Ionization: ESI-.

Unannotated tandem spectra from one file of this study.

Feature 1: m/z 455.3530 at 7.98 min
strong (>30%): 455.353
weak (<5%): 50.595 202.079

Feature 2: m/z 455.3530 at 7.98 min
strong (>30%): 455.353
weak (<5%): 50.595 202.079

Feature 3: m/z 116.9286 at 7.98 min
strong (>30%): 116.929
medium (5-30%): 99.926
weak (<5%): 73.030

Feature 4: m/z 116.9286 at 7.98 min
strong (>30%): 116.929
medium (5-30%): 99.926
weak (<5%): 73.030

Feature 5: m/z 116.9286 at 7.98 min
strong (>30%): 116.929
medium (5-30%): 99.926
weak (<5%): 73.030

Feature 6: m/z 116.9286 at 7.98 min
strong (>30%): 116.929
medium (5-30%): 73.030 99.926

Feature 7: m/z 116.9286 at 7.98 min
strong (>30%): 116.929
medium (5-30%): 73.030 99.926

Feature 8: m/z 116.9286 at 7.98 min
strong (>30%): 116.929
medium (5-30%): 73.030 99.926

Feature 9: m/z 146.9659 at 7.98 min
strong (>30%): 61.988
weak (<5%): 146.966

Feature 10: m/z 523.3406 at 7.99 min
strong (>30%): 523.341

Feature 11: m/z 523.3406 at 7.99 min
strong (>30%): 455.353 523.341
weak (<5%): 202.079 456.357 477.335

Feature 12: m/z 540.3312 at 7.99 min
strong (>30%): 540.331

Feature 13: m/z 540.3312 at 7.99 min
strong (>30%): 61.988 540.331

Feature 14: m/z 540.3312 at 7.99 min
strong (>30%): 61.988 540.331

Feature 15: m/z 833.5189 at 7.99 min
strong (>30%): 833.519

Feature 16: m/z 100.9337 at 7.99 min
strong (>30%): 73.029 100.934
medium (5-30%): 55.019 57.993 59.014 71.014

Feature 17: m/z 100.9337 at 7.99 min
strong (>30%): 59.014 71.014 73.030 100.934

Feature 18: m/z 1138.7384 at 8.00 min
strong (>30%): 1138.738

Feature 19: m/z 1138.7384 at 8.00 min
strong (>30%): 192.031 933.546 1138.741
medium (5-30%): 177.007 206.046 353.220 859.508 889.519 903.533 934.548
weak (<5%): 220.062

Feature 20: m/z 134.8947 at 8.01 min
strong (>30%): 134.895
weak (<5%): 132.900

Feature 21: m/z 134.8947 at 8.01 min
strong (>30%): 134.895
weak (<5%): 99.926

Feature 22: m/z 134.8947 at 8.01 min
strong (>30%): 134.895
weak (<5%): 99.926

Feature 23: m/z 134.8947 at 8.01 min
strong (>30%): 134.895
weak (<5%): 99.926

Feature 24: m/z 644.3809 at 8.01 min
strong (>30%): 644.381

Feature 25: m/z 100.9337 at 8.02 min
strong (>30%): 55.019 59.014 71.014 73.029 100.934

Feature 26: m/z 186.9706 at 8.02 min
strong (>30%): 95.014 186.971

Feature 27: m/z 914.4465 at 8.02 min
strong (>30%): 152.996 914.447
medium (5-30%): 96.970 433.236 827.366 845.376
weak (<5%): 123.009 202.079 279.233 828.374

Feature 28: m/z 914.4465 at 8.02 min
strong (>30%): 152.996 914.446
medium (5-30%): 433.236

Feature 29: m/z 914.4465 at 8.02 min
strong (>30%): 152.996 914.447
medium (5-30%): 433.236

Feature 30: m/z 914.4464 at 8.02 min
strong (>30%): 152.996 914.448
medium (5-30%): 433.236
weak (<5%): 279.233 827.365 845.375
